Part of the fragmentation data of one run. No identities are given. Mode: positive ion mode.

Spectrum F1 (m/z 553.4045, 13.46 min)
m/z	236.2392	263.2077	264.2722	282.2875	300.3012	313.1882	314.1942	538.5352	551.3597	553.4048
RA	6	6	12	6	7	100	14	7	8	41

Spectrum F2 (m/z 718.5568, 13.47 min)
m/z	184.0787	263.2493	265.2581	308.3010	339.2968	575.5201	576.5223	577.5331	578.5387	579.5413
RA	38	10	11	10	12	45	27	100	42	12

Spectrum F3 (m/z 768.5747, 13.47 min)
m/z	164.0115	184.0777	203.1838	341.3134	342.3163	624.5207	625.5355	627.5519	628.5540	629.5556
RA	19	61	18	56	17	14	33	100	41	18

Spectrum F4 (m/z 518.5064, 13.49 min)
m/z	140.0182	184.0779	250.2600	262.2610	263.2621	264.2767	265.2771	280.2738	281.2718	422.2688
RA	9	9	18	100	16	45	10	16	13	10

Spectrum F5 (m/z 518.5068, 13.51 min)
m/z	184.0779	195.0109	251.2838	252.2762	256.2781	262.2596	263.8683	264.2758	280.2708	518.5048
RA	14	10	10	11	10	100	9	47	26	10

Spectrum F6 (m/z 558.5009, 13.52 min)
m/z	113.1408	233.1944	264.2735	282.2846	299.7557	300.2990	316.2057	484.2648	538.5310	558.4982
RA	6	6	12	12	6	17	6	7	9	100

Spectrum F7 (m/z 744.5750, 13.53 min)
m/z	95.0880	184.0786	263.2447	265.2601	306.2847	601.5339	602.5398	603.5516	604.5544	605.5607
RA	11	26	7	14	8	30	10	100	45	12

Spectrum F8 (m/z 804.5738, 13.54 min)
m/z	146.9857	184.0775	599.5217	621.5022	622.5030	623.5120	745.4976	746.5047	747.5079	804.5739
RA	99	54	21	100	47	22	61	43	22	74

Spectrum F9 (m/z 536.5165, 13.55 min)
m/z	250.2592	252.2771	262.2609	263.2638	264.2760	265.2793	280.2715	282.2862	283.2902	520.5230
RA	8	11	44	9	100	19	8	21	6	5

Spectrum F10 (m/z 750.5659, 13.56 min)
m/z	119.0885	147.1200	184.0800	203.1846	292.3090	361.2840	362.2874	390.2879	391.2927	609.5388
RA	16	10	9	17	11	100	32	27	11	11

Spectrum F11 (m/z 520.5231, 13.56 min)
m/z	250.2615	252.2791	256.2656	262.2612	264.2752	265.2801	282.2867	481.3051	502.5231	517.3866
RA	16	19	9	8	100	34	16	8	8	9

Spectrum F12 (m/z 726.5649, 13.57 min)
m/z	105.0715	133.1033	149.1370	203.1835	337.2838	338.2850	339.2973	361.2870	585.5406	589.5308
RA	20	21	30	22	100	38	31	24	62	33

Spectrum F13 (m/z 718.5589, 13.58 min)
m/z	109.1067	184.0789	247.2527	306.2907	308.2974	313.2799	575.5218	577.5359	578.5374	579.5389
RA	10	41	9	9	14	8	16	100	45	16

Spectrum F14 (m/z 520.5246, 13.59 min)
m/z	238.2498	250.2596	252.2767	253.2765	262.2588	264.2768	265.2795	268.2736	282.2897	283.2914
RA	5	17	26	9	6	100	32	5	15	12

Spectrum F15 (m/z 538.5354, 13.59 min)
m/z	252.2765	253.2777	264.2766	265.2802	282.2876	283.2912	520.5243
RA	11	3	100	21	19	4	2

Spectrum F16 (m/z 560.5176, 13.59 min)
m/z	157.0174	165.0739	262.2625	272.2985	288.1716	331.1339	332.1402	332.1753	398.0931	560.5168
RA	5	5	9	5	15	18	7	5	6	100

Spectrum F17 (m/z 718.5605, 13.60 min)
m/z	97.0677	184.0794	239.2413	240.2404	265.2622	575.5239	576.5268	577.5336	578.5388	579.5446
RA	7	44	7	7	8	9	8	100	34	11

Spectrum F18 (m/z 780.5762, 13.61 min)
m/z	146.9867	184.0794	465.2533	575.5203	576.5246	597.5038	598.5098	721.5007	722.5045	780.5762
RA	49	100	3	12	6	31	11	27	9	30

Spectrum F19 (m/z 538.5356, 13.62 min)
m/z	252.2768	253.2791	256.2714	264.2774	265.2804	266.2831	282.2873	283.2907	520.5234
RA	11	2	2	100	20	2	15	4	3

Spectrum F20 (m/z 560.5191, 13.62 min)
m/z	125.0025	133.1130	254.1035	263.2628	264.2909	483.2789	516.5364	557.4824	557.5455	560.5186
RA	10	6	6	6	7	5	6	7	5	100

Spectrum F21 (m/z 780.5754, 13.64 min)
m/z	146.9865	184.0791	575.5214	576.5234	597.5038	598.5071	599.5045	721.5000	722.5029	780.5748
RA	98	100	25	12	60	25	8	47	19	72

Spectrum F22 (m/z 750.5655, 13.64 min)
m/z	184.0779	203.1859	294.3229	307.3092	359.2715	361.2851	362.2846	390.2895	392.3033	611.5592
RA	40	25	19	18	23	100	23	24	31	32

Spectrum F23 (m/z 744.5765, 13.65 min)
m/z	95.0890	184.0797	263.2472	337.2879	601.5336	602.5540	603.5527	604.5559	605.5592	606.5822
RA	12	62	20	11	17	13	100	49	13	13

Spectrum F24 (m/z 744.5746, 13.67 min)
m/z	135.1198	184.0786	263.2427	265.2591	306.2877	308.3062	601.5427	603.5515	604.5533	605.5529
RA	11	79	16	14	11	12	25	100	50	18

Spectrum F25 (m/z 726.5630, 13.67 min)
m/z	109.1051	135.1209	337.2835	338.2870	339.2975	390.2875	464.3240	585.5388	586.5447	589.5314
RA	18	15	100	35	28	26	9	12	13	11

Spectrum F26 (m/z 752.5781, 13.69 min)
m/z	133.1049	184.0773	203.1854	294.3229	307.3077	359.2654	361.2832	362.2852	392.2997	612.5532
RA	15	37	16	21	15	15	100	17	35	13

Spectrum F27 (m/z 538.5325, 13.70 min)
m/z	252.2749	253.2766	256.2700	264.2753	265.2784	282.2860	283.2904	502.5084	520.5183
RA	12	3	4	100	25	16	3	2	4

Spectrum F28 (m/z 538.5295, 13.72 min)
m/z	252.2747	253.2764	256.2710	264.2741	265.2777	282.2853	283.2881	284.2982	502.5061	520.5198
RA	12	3	3	100	20	15	4	2	2	4

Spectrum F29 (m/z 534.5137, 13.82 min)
m/z	252.2648	256.2605	264.2653	282.2751	520.5018
RA	11	3	100	17	2

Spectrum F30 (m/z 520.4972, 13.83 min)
m/z	252.2623	253.2667	264.2621	265.2650	282.2731	283.2735
RA	14	4	100	24	16	3

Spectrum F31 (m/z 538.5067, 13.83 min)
m/z	252.2624	253.2654	264.2629	265.2654	266.2696	282.2720	283.2762	520.4957
RA	11	3	100	19	2	14	3	3

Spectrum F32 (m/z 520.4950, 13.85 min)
m/z	236.2328	252.2614	253.2652	256.2556	264.2612	265.2643	266.2645	282.2709	283.2740
RA	2	10	3	2	100	17	3	17	2

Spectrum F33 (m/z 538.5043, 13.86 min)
m/z	252.2618	253.2643	264.2620	265.2645	282.2711	283.2743	520.4942
RA	11	2	100	17	15	2	2

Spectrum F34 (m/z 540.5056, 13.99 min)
m/z	252.2560	256.2533	264.2552	265.2581	266.2697	267.2668	282.2645	284.2805	522.4976	523.4971
RA	17	12	100	22	18	7	22	17	11	10

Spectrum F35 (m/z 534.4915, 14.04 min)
m/z	96.0775	101.0630	213.1800	252.2532	264.2525	282.2648	297.0960	318.7672	498.2407	531.3378
RA	12	10	11	22	100	16	13	11	11	13

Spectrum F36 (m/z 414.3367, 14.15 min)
m/z	115.0642	121.0548	172.0997	187.0172	207.1034	229.1397	237.1273	349.1500	371.1464	414.3373
RA	8	7	8	7	9	8	7	8	9	100

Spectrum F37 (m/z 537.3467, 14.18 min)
m/z	256.2456	264.2455	265.2489	265.2726	282.2533	371.1889	521.4569	534.2847	535.2777	537.3453
RA	15	100	22	14	15	20	12	14	26	35

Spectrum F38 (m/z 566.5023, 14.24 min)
m/z	236.2172	237.2212	252.2488	253.2473	264.2471	265.2515	282.2580	283.2595	292.2777	294.2769
RA	15	11	16	8	100	20	30	10	15	9

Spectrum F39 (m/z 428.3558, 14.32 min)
m/z	121.0977	142.9922	158.9553	190.8871	205.1024	213.0112	256.0094	356.2349	413.3845	428.3566
RA	8	5	7	5	5	5	6	6	8	100

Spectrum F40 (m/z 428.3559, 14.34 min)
m/z	134.0086	188.9900	191.1658	233.0676	241.9600	294.9952	304.2918	355.9279	412.3307	428.3582
RA	6	6	6	6	6	8	6	6	8	100

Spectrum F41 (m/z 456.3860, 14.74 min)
m/z	119.0810	172.1177	178.1173	184.8759	188.9958	235.0812	251.0351	255.0443	394.4436	456.3881
RA	13	11	12	12	13	12	13	14	12	100

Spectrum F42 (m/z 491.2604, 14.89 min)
m/z	169.0469	199.0456	206.0581	252.8560	348.0124	376.6676	434.7471	489.2617	489.3873	491.2650
RA	12	13	17	12	13	19	13	12	21	100

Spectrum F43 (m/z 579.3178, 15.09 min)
m/z	122.9534	140.0699	199.1298	205.1861	278.0980	411.1645	473.1221	575.3829	577.3549	579.3165
RA	9	10	9	9	9	8	10	8	10	100

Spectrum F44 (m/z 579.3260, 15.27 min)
m/z	133.0849	139.0786	155.0223	174.0031	227.0904	327.2082	373.2067	427.1342	576.3499	579.3262
RA	17	15	15	12	16	26	13	12	16	100

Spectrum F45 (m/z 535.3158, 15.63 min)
m/z	199.0565	240.9116	258.0994	301.2140	343.2200	397.2818	465.3090	489.3136	533.3427	535.3165
RA	12	11	12	11	18	15	11	11	22	100

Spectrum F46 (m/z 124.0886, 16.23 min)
m/z	97.0735	106.0630	107.0620	108.0677	109.0631	109.0715	109.0764	121.0860	122.0937	124.0868
RA	8	14	16	7	7	7	6	17	11	100

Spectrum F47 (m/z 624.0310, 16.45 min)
m/z	331.9525	393.9706	455.9859	475.9925	477.9883	540.0050	558.0162	622.0294	624.0327
RA	2	3	3	4	5	13	4	100	4

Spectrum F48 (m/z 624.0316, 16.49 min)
m/z	393.9706	413.9762	415.9719	475.9932	477.9880	540.0049	558.0158	622.0287
RA	3	2	2	3	5	12	5	100

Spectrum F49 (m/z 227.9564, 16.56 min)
m/z	97.9679	98.9584	117.9338	118.9425	141.9586	144.9836	145.9293	148.0865	163.9403	186.9510
RA	53	18	23	18	40	17	100	26	76	18

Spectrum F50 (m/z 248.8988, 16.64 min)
m/z	114.9566	115.9587	124.0878	131.9733	133.9709	167.9137	172.8625	206.9147	207.8812	212.8816
RA	14	100	16	12	18	14	13	13	12	13

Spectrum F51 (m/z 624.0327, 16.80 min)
m/z	393.9690	415.9715	455.9862	475.9915	477.9880	540.0044	558.0145	622.0284	624.0298
RA	3	2	2	3	5	12	4	100	2

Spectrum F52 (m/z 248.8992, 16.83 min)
m/z	115.9589	131.9745	132.9570	133.9708	167.9848	185.9261	203.9341	210.9781	216.8792	222.8446
RA	100	13	9	10	9	11	10	9	8	9

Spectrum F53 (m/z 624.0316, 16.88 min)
m/z	393.9691	455.9846	475.9908	477.9882	540.0047	558.0140	622.0285	624.0313
RA	3	2	3	4	10	4	100	2

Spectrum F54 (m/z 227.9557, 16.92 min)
m/z	89.9367	97.9684	100.9311	117.9342	118.9440	128.9403	141.9571	144.9185	145.9299	163.9389
RA	25	40	100	43	47	35	41	25	69	85

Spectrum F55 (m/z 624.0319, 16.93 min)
m/z	393.9691	413.9748	455.9860	475.9911	477.9882	540.0047	558.0146	622.0287	624.0319
RA	3	2	3	3	5	13	4	100	2

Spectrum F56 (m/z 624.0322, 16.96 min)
m/z	393.9687	413.9745	455.9855	475.9919	477.9882	540.0040	558.0147	622.0286	624.0297
RA	3	2	3	3	4	11	4	100	2

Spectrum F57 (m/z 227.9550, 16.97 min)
m/z	97.9678	100.9310	105.9345	113.9634	118.9448	137.9656	141.9585	145.9291	163.9410	181.9474
RA	100	43	28	19	31	20	29	97	81	20

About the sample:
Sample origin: Homo sapiens
MS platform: maXis
Study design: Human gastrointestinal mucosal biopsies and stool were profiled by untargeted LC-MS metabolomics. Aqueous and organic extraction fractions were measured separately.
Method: aqueous extract, maXis
Material: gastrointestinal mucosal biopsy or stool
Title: Human dataset
